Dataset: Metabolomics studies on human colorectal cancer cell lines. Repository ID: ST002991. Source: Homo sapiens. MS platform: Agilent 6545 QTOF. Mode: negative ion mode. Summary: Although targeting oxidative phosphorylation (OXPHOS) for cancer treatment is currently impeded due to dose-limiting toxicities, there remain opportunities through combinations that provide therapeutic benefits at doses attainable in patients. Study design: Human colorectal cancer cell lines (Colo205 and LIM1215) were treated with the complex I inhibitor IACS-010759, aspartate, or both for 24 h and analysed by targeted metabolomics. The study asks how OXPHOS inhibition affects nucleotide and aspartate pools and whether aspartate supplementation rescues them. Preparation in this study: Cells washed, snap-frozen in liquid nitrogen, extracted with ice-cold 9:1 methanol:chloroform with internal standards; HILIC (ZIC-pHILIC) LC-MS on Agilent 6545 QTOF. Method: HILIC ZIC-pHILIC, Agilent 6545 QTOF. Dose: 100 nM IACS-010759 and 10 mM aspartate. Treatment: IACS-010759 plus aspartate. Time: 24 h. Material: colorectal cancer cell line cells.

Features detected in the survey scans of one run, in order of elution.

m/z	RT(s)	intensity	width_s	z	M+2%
560.900	290	6.3e3	20	-	-
835.574	290	2.5e3	26	-	-
108.020	290	2.2e3	42	-	-
394.997	291	3.3e3	7	-	-
267.179	292	2.4e3	44	-	-
169.098	293	3.6e3	39	-	-
842.585	293	2.8e3	7	-	-
843.565	293	2.1e3	21	-	-
762.506	294	2.3e3	13	-	-
847.630	295	3.8e3	7	-	-
250.979	295	2.6e3	11	-	-
220.083	296	3.1e3	26	-	-
844.585	297	3.1e3	22	-	-
220.065	298	5.4e3	19	-	-
767.570	298	3.0e3	5	-	-
247.455	299	3.5e3	7	-	-
241.144	299	2.6e3	10	-	-
562.900	301	2.8e3	6	-	-
250.976	301	2.2e3	5	-	-
188.093	302	5.7e3	45	-	-
188.109	302	2.9e3	54	-	-
297.191	303	5.2e3	9	-	-
745.588	303	2.3e3	14	-	-
842.582	304	2.4e3	9	-	-
120.053	305	6.2e3	7	-	-
122.898	305	6.2e3	84	-	-
544.992	306	2.6e3	11	-	-
700.558	307	2.1e3	5	-	-
844.564	309	2.6e3	7	-	-
394.998	309	3.0e3	32	-	-
603.985	311	2.9e3	7	-	-
849.640	311	2.4e3	6	-	-
444.995	313	2.4e3	5	-	-
154.037	315	2.8e3	65	-	-
325.204	315	2.5e3	17	-	-
250.978	315	2.4e3	23	-	-
188.035	316	3.4e3	79	-	-
144.045	316	2.6e3	75	-	-
842.560	316	2.1e3	12	-	-
418.099	317	3.1e3	12	-	-
120.053	319	6.3e3	21	-	-
247.462	319	3.3e3	7	-	-
435.105	320	4.6e3	25	-	-
252.034	320	4.9e3	19	-	-
196.029	322	9.1e3	7	-	-
196.045	322	4.8e3	8	-	-
342.025	322	2.8e3	35	-	-
603.985	322	2.3e3	7	-	-
220.065	323	4.6e3	13	-	-
444.996	323	2.9e3	9	-	-
416.112	324	2.6e3	45	-	-
115.076	326	2.2e3	44	-	-
766.569	327	2.8e3	3	-	-
562.901	327	2.3e3	7	-	-
560.899	328	4.4e3	4	-	-
494.994	328	2.8e3	9	-	-
245.918	328	2.2e3	16	-	-
190.071	329	3.7e3	42	-	-
544.992	329	2.5e3	9	-	-
190.054	332	8.4e3	22	-	-
198.971	332	2.3e3	37	-	-
848.636	334	3.4e3	18	-	-
828.990	336	3.2e3	640	-	-
342.047	336	2.2e3	11	-	-
166.070	336	2.1e3	55	-	-
159.066	336	2.9e3	47	-	-
253.019	336	2.4e3	7	-	-
436.110	336	2.3e3	6	-	-
250.980	337	2.6e3	5	-	-
120.053	338	5.6e3	8	-	-
416.111	338	3.2e3	11	-	-
766.568	339	2.7e3	11	-	-
76.981	340	2.7e3	104	-	-
435.107	342	7.9e3	5	-	-
122.967	343	3.5e3	57	-	-
211.097	343	2.1e3	11	-	-
418.099	344	4.1e3	10	-	-
344.044	344	2.3e3	3	-	-
233.039	345	2.1e3	60	-	-
352.098	347	3.9e3	21	-	-
172.991	347	3.4e3	76	-	-
354.052	348	3.2e3	63	-	-
250.976	348	2.8e3	28	-	-
342.025	349	4.4e3	67	-	-
189.033	349	3.1e3	77	-	-
339.925	349	3.0e3	52	-	-
164.035	349	3.0e3	53	-	-
172.958	351	2.9e3	49	-	-
253.017	351	2.2e3	14	-	-
252.034	355	7.9e3	60	-	-
251.030	355	2.5e3	19	-	-
544.992	355	2.5e3	7	-	-
560.900	355	3.9e3	7	-	-
766.568	355	3.0e3	7	-	-
262.988	357	2.1e3	39	-	-
146.040	357	3.3e3	156	-	-
342.047	357	2.4e3	21	-	-
231.004	360	3.4e3	86	-	-
494.994	361	3.0e3	8	-	-
255.107	362	4.2e3	72	-	-
95.981	362	2.2e3	57	-	-
247.454	363	4.5e3	4	-	-
253.017	363	2.4e3	30	-	-
198.971	363	2.1e3	18	-	-
255.087	364	8.8e3	72	-	-
391.094	364	2.1e3	70	-	-
435.107	365	9.2e3	15	-	-
250.977	366	2.9e3	13	-	-
560.900	366	4.0e3	21	-	-
108.997	367	3.6e3	57	-	-
293.196	367	2.8e3	37	-	-
876.677	368	2.4e3	39	-	-
876.627	368	2.2e3	17	-	-
354.074	368	2.3e3	74	-	-
352.098	370	4.8e3	10	-	-
235.007	371	3.7e3	156	-	-
326.030	371	2.6e3	93	-	-
60.010	371	2.2e3	12	-	-
436.087	372	5.0e3	87	-	-
247.454	372	4.3e3	7	-	-
544.994	372	2.9e3	7	-	-
196.028	373	2.1e3	10	-	-
766.566	374	3.1e3	6	-	-
471.966	374	3.5e3	26	-	-
444.997	375	3.9e3	4	-	-
120.053	376	5.6e3	30	-	-
87.007	376	2.1e3	14	-	-
436.110	377	2.8e3	14	-	-
344.041	378	3.4e3	67	-	-
189.031	379	3.2e3	68	-	-
594.990	379	2.7e3	6	-	-
251.033	379	2.1e3	10	-	-
469.945	380	3.2e3	716	-	-
342.047	380	2.1e3	23	-	-
849.639	380	2.1e3	11	-	-
132.923	382	3.7e3	70	-	-
352.098	384	5.9e3	9	-	-
416.112	384	4.0e3	43	-	-
233.039	384	3.0e3	67	-	-
766.569	385	3.5e3	4	-	-
728.558	385	2.3e3	68	-	-
874.637	386	2.3e3	7	-	-
331.001	390	2.6e3	45	-	-
876.679	391	2.2e3	24	-	-
594.989	392	2.5e3	7	-	-
247.458	393	5.0e3	5	-	-
250.980	393	3.2e3	6	-	-
434.122	394	3.0e3	9	-	-
544.992	395	3.6e3	7	-	-
644.987	395	2.5e3	18	-	-
240.160	395	2.3e3	19	-	-
603.985	395	2.9e3	6	-	-
876.627	395	2.3e3	30	-	-
183.011	395	2.2e3	28	-	-
250.976	397	3.6e3	28	-	-
250.994	397	2.1e3	5	-	-
281.003	398	3.7e3	55	-	-
98.956	398	2.5e3	64	-	-
868.568	398	2.2e3	78	-	-
434.099	399	5.3e3	85	-	-
849.643	399	2.5e3	8	-	-
835.531	399	2.3e3	39	-	-
250.979	400	3.3e3	9	-	-
284.267	400	2.8e3	30	-	-
297.172	400	2.6e3	3	-	-
746.510	400	2.4e3	106	-	-
99.045	400	2.1e3	10	-	-
816.571	400	2.1e3	87	-	-
199.007	401	2.5e3	51	-	-
135.985	401	5.7e3	41	-	-
444.996	401	4.5e3	11	-	-
844.594	403	2.2e3	61	-	-
255.233	404	1.1e4	65	1	-
255.251	404	6.1e3	58	-	-
766.568	405	3.6e3	14	-	-
112.015	405	2.5e3	32	-	-
250.976	406	3.3e3	11	-	-
251.030	406	2.1e3	14	-	-
108.021	407	3.6e3	34	-	-
435.105	407	7.7e3	4	1	-
416.111	407	4.2e3	10	-	-
293.196	407	3.8e3	24	-	-
262.988	407	2.1e3	44	-	-
244.985	408	8.1e3	74	-	-
325.205	408	6.0e3	60	-	-
245.004	408	4.4e3	78	-	-
295.002	408	2.7e3	51	-	-
764.519	408	2.4e3	4	-	-
380.999	408	2.2e3	18	-	-
283.283	409	5.7e3	64	-	-
240.160	411	2.4e3	34	-	-
141.924	412	3.2e3	60	-	-
326.187	412	3.5e3	57	-	-
312.171	413	3.4e3	41	-	-
130.993	414	7.3e3	53	-	-
181.006	414	4.3e3	68	-	-
794.950	414	3.3e3	73	-	-
250.980	414	3.0e3	6	-	-
994.936	414	2.5e3	83	-	-
364.896	414	2.2e3	7	-	-
